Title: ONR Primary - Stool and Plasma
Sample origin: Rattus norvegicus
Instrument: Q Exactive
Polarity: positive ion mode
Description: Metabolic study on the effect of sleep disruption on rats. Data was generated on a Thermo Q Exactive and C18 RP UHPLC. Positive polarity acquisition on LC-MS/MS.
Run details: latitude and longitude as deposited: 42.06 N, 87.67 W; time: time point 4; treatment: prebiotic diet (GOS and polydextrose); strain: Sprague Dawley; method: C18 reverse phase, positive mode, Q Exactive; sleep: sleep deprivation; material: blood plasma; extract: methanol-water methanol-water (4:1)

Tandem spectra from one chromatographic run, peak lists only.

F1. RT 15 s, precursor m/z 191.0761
62.9824 : 8 | 134.0189 : 2 | 173.0297 : 30 | 174.0138 : 3 | 174.0326 : 1 | 174.9976 : 2 | 191.0765 : 100

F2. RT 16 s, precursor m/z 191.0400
62.9824 : 7 | 84.0813 : 1 | 132.9870 : 1 | 134.0189 : 1 | 173.0297 : 22 | 174.0135 : 2 | 174.0325 : 1 | 174.9975 : 1 | 191.0402 : 100

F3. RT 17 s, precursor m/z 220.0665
62.9825 : 10 | 80.9485 : 13 | 87.9775 : 14 | 104.9926 : 22 | 159.0505 : 71 | 160.0548 : 6 | 162.0500 : 13 | 177.0610 : 100 | 203.0389 : 13 | 220.0665 : 53

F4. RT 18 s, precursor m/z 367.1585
74.0970 : 5 | 80.9485 : 5 | 134.0190 : 4 | 135.0029 : 34 | 140.0682 : 100 | 141.0716 : 2 | 191.0403 : 30 | 191.0766 : 32 | 192.0802 : 2 | 194.0222 : 5

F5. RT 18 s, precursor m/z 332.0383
143.0316 : 11 | 164.0294 : 8 | 164.9201 : 14 | 169.9857 : 7 | 191.0402 : 12 | 211.0693 : 11 | 211.1050 : 31 | 211.9962 : 100 | 214.0061 : 12 | 332.0378 : 14

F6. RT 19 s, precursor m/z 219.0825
62.9825 : 14 | 85.0290 : 4 | 86.9934 : 9 | 87.9776 : 8 | 159.0505 : 89 | 162.0502 : 15 | 177.0610 : 78 | 202.0558 : 4 | 203.0405 : 6 | 219.0829 : 100

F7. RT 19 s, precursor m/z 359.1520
80.9486 : 9 | 135.0033 : 31 | 136.0369 : 10 | 162.0500 : 9 | 169.9860 : 15 | 191.0402 : 100 | 191.0764 : 49 | 214.0062 : 21 | 221.1011 : 16 | 239.1106 : 21

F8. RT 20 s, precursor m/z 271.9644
62.9825 : 3 | 80.9484 : 35 | 82.9454 : 19 | 96.9222 : 3 | 212.9747 : 5 | 212.9994 : 7 | 214.0062 : 100 | 215.0090 : 3 | 234.9810 : 8 | 271.9650 : 8

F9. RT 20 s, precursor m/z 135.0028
62.9824 : 5 | 63.0072 : 5 | 88.0304 : 4 | 89.0226 : 7 | 91.0547 : 100 | 92.0596 : 5 | 92.9005 : 2 | 118.0654 : 5 | 119.0494 : 61 | 135.0029 : 35

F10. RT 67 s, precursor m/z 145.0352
84.9603 : 9 | 97.0081 : 8 | 102.9707 : 2 | 103.9561 : 2 | 104.0091 : 3 | 118.0653 : 12 | 121.9664 : 9 | 122.0195 : 100 | 140.0296 : 1 | 145.0353 : 4

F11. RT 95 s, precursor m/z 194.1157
58.0659 : 13 | 84.9602 : 3 | 107.0495 : 2 | 122.0238 : 1 | 135.0441 : 41 | 136.0473 : 3 | 168.1612 : 1 | 188.9245 : 2 | 194.1169 : 100

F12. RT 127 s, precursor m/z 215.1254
84.9603 : 26 | 153.2024 : 8 | 157.0262 : 48 | 158.9279 : 12 | 176.9382 : 23 | 204.9329 : 14 | 215.1254 : 100

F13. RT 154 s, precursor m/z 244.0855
92.9608 : 4 | 102.8905 : 4 | 103.0206 : 5 | 226.0751 : 16 | 244.0857 : 100

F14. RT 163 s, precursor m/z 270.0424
52.9630 : 6 | 53.9235 : 6 | 76.0210 : 8 | 87.8780 : 8 | 104.8617 : 9 | 149.0888 : 10 | 229.0158 : 14 | 247.0262 : 100 | 270.0415 : 9

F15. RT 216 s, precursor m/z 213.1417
84.9602 : 2 | 129.0480 : 23 | 131.0273 : 7 | 145.0428 : 33 | 147.0220 : 3 | 149.9405 : 3 | 179.0995 : 6 | 195.1314 : 18 | 197.1104 : 10 | 213.1417 : 100

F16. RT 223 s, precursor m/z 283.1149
89.0603 : 11 | 261.0279 : 10 | 267.9908 : 7 | 283.1150 : 100

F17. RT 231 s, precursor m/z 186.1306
57.0705 : 15 | 61.0113 : 33 | 75.0265 : 18 | 79.0215 : 40 | 84.9603 : 50 | 93.0372 : 49 | 95.0164 : 28 | 95.0223 : 16 | 163.1152 : 100 | 172.0049 : 16

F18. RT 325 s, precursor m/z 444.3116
139.8182 : 8 | 151.0693 : 7 | 228.0366 : 8 | 324.3622 : 100 | 325.3657 : 17 | 394.0153 : 8 | 444.3113 : 44

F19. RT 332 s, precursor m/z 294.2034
57.9571 : 4 | 133.0649 : 21 | 194.0239 : 4 | 294.2041 : 100

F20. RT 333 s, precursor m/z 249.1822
94.9633 : 6 | 112.9351 : 6 | 143.9798 : 7 | 192.9120 : 8 | 226.9542 : 17 | 227.8045 : 7 | 231.1276 : 7 | 245.9737 : 7 | 249.1821 : 100

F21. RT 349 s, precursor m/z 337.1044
59.4278 : 3 | 101.3898 : 4 | 114.7826 : 4 | 337.1042 : 100

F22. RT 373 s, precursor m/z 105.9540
56.9656 : 8 | 62.9296 : 2 | 64.0190 : 4 | 64.9280 : 100 | 65.0268 : 3 | 78.9977 : 7 | 79.0550 : 4 | 88.0762 : 3 | 95.0499 : 3 | 97.0081 : 49

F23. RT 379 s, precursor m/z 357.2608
320.2557 : 22 | 321.2595 : 6 | 335.1895 : 13 | 353.2027 : 5 | 357.2616 : 100

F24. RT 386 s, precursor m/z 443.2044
54.0585 : 4 | 142.9386 : 19 | 238.0656 : 7 | 278.2161 : 6 | 443.2055 : 100

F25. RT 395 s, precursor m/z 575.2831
52.9735 : 2 | 65.9203 : 2 | 142.9387 : 10 | 187.8092 : 2 | 275.3356 : 3 | 360.9871 : 2 | 447.4087 : 2 | 455.3344 : 16 | 495.3252 : 3 | 575.2841 : 100

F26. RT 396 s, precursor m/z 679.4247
56.9656 : 4 | 74.9613 : 3 | 86.1013 : 4 | 130.9048 : 3 | 165.0050 : 3 | 341.1786 : 100 | 342.1818 : 10 | 359.1897 : 95 | 360.1930 : 10 | 377.2002 : 18

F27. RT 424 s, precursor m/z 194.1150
58.0659 : 13 | 95.0860 : 2 | 107.0496 : 2 | 111.9687 : 9 | 112.9670 : 7 | 129.9788 : 5 | 130.9774 : 4 | 135.0440 : 49 | 148.9769 : 4 | 194.1169 : 100

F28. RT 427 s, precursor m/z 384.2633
58.0729 : 3 | 76.8933 : 3 | 153.1897 : 4 | 348.2469 : 8 | 348.2871 : 100 | 349.2909 : 12 | 382.2307 : 4

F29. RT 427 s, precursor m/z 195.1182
58.0659 : 5 | 72.9377 : 11 | 112.9671 : 5 | 113.9639 : 60 | 131.9743 : 47 | 135.0440 : 12 | 149.9846 : 4 | 154.9900 : 5 | 173.0011 : 6 | 195.1186 : 100

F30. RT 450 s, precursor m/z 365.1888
279.1027 : 17 | 281.1208 : 18 | 283.1349 : 11 | 297.1137 : 10 | 299.1301 : 30 | 301.1451 : 94 | 319.1568 : 100 | 324.1621 : 17 | 337.1675 : 15 | 342.1728 : 10

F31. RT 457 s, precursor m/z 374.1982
83.8879 : 2 | 114.1017 : 2 | 165.1038 : 2 | 296.7251 : 2 | 302.2451 : 100 | 303.2482 : 11 | 338.2231 : 4

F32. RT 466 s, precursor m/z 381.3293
59.9400 : 4 | 129.0481 : 13 | 145.0426 : 16 | 302.0158 : 5 | 352.1930 : 6 | 353.2116 : 7 | 354.2090 : 30 | 354.8052 : 7 | 363.3186 : 8 | 381.3297 : 100

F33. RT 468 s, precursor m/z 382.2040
72.9377 : 7 | 89.9642 : 9 | 129.0484 : 12 | 136.9527 : 6 | 145.0430 : 23 | 259.2556 : 6 | 352.1922 : 16 | 354.2087 : 100 | 355.2130 : 8 | 382.2059 : 16

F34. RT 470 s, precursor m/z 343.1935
56.9656 : 11 | 161.0971 : 5 | 266.1489 : 5 | 297.9454 : 5 | 343.1932 : 100

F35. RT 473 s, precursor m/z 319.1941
56.9656 : 14 | 146.9976 : 4 | 319.1942 : 100

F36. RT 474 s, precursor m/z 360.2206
56.9656 : 3 | 188.9053 : 2 | 319.1942 : 74 | 319.2314 : 5 | 320.1967 : 7 | 337.2048 : 100 | 338.2085 : 10 | 355.2152 : 4 | 360.2195 : 3

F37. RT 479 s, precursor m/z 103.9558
58.0659 : 14 | 60.9585 : 1 | 62.9298 : 100 | 71.8878 : 1 | 97.0080 : 2 | 103.9560 : 3

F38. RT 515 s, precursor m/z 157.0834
54.9960 : 3 | 57.0504 : 2 | 74.9381 : 39 | 92.9486 : 12 | 102.0921 : 7 | 110.9594 : 5 | 115.9643 : 100 | 121.0878 : 3 | 133.9748 : 50 | 157.0835 : 14

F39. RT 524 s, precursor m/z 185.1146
107.0218 : 6 | 120.9649 : 25 | 134.8456 : 6 | 143.9806 : 13 | 185.1149 : 100

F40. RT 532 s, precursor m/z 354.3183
61.0111 : 25 | 71.0861 : 19 | 75.0267 : 22 | 79.0216 : 60 | 93.0370 : 67 | 95.0164 : 100 | 117.0732 : 59 | 131.0888 : 56 | 313.2918 : 36 | 331.3025 : 35

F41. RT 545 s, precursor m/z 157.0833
57.0708 : 8 | 62.0113 : 6 | 74.9382 : 27 | 85.9762 : 6 | 92.9486 : 16 | 102.0917 : 24 | 115.9643 : 100 | 133.9745 : 42 | 145.8927 : 6 | 157.0835 : 30

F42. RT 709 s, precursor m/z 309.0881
90.9771 : 4 | 121.9663 : 4 | 210.0087 : 3 | 227.0353 : 14 | 228.0184 : 9 | 229.0148 : 9 | 251.0366 : 4 | 268.0618 : 100 | 269.0652 : 6 | 309.0887 : 11

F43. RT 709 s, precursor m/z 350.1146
105.9106 : 6 | 138.0365 : 5 | 154.9740 : 6 | 164.1716 : 5 | 228.0192 : 8 | 229.0145 : 10 | 268.0615 : 100 | 269.0632 : 8 | 309.0877 : 43

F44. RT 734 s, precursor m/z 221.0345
71.0521 : 3 | 84.9601 : 20 | 102.9709 : 6 | 154.0291 : 7 | 198.0186 : 100 | 198.9090 : 4 | 198.9279 : 12 | 221.0353 : 9
